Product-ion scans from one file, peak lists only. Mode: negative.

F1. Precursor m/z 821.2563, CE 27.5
96.959   999

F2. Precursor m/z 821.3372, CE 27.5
94.028   393 | 120.081   298 | 138.055   236 | 151.087   187 | 234.124   316 | 263.083   227 | 264.090   203 | 277.098   227 | 279.114   610 | 291.114   320 | 293.129   210 | 571.250   181 | 620.272   224 | 715.311   396 | 717.328   185 | 727.310   999 | 745.320   971 | 777.343   413

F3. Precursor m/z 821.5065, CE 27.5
59.012   73 | 60.969   20 | 61.987   31 | 71.012   32 | 125.059   32 | 143.070   73 | 235.083   67 | 247.170   129 | 253.093   103 | 265.181   290 | 277.217   999 | 291.194   30 | 297.989   28 | 311.879   24 | 379.145   24 | 522.816   26

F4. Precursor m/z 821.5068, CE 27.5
59.013   101 | 207.138   87 | 235.083   60 | 247.170   133 | 253.093   74 | 265.181   260 | 277.218   999 | 291.196   25 | 449.011   22 | 470.036   20 | 574.021   26

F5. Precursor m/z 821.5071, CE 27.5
59.012   194 | 61.987   21 | 71.012   34 | 89.023   45 | 101.023   41 | 113.024   33 | 171.103   28 | 195.139   84 | 223.133   41 | 235.081   36 | 247.171   31 | 249.186   864 | 253.093   202 | 265.182   71 | 275.203   136 | 277.217   283 | 293.212   999 | 444.969   21

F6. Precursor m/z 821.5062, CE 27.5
59.012   193 | 71.013   31 | 89.024   38 | 101.023   31 | 121.102   54 | 161.046   26 | 171.102   236 | 179.056   21 | 183.139   50 | 211.134   20 | 231.212   26 | 235.083   26 | 235.170   104 | 249.186   999 | 253.092   141 | 275.202   522 | 293.212   785 | 529.302   28

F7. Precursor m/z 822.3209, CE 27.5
100.039   235 | 120.081   179 | 161.107   349 | 191.118   260 | 264.090   219 | 265.097   192 | 277.099   235 | 279.115   378 | 291.114   237 | 292.121   196 | 293.129   197 | 668.274   443 | 686.285   666 | 716.298   218 | 718.310   530 | 728.295   828 | 746.305   999 | 778.330   263

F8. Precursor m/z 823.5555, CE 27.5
81.033   118 | 83.049   488 | 96.959   61 | 100.075   69 | 150.090   19 | 199.180   109 | 225.161   104 | 243.171   226 | 273.114   45 | 292.947   23 | 353.209   74 | 451.331   33 | 469.338   138 | 573.092   27 | 579.383   30 | 695.508   54 | 708.366   26 | 823.557   999

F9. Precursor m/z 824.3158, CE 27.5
122.060   426 | 134.060   129 | 147.031   309 | 148.039   254 | 152.071   680 | 160.039   191 | 265.098   197 | 267.114   146 | 341.115   118 | 350.151   153 | 426.148   365 | 438.146   173 | 635.215   999 | 636.222   303 | 667.242   441 | 668.244   120 | 792.288   910 | 824.319   316

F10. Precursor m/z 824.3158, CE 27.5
122.060   426 | 134.060   129 | 147.031   309 | 148.039   254 | 152.071   680 | 160.039   191 | 265.098   197 | 267.114   146 | 341.115   118 | 350.151   153 | 426.148   365 | 438.146   173 | 635.215   999 | 636.222   303 | 667.242   441 | 668.244   120 | 792.288   910 | 824.319   316

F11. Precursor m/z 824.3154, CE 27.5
122.060   213 | 134.060   490 | 136.076   223 | 147.031   287 | 148.039   221 | 152.071   458 | 267.114   214 | 424.131   223 | 426.145   288 | 438.146   168 | 573.211   232 | 617.204   215 | 635.215   716 | 636.224   198 | 667.241   433 | 774.280   225 | 792.289   999 | 824.314   450

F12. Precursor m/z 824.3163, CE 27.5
122.060   187 | 134.060   490 | 136.076   229 | 147.031   287 | 148.039   174 | 152.071   287 | 160.040   174 | 277.097   150 | 278.105   136 | 384.131   141 | 424.131   149 | 426.145   150 | 573.214   176 | 617.206   333 | 635.215   999 | 636.226   163 | 667.241   848 | 792.288   413

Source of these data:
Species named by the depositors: Marchantia polymorpha
Mass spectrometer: Q Exactive
Project: Reference metabolome of Marchantia polymorpha, several tissues, redundant spectra removed
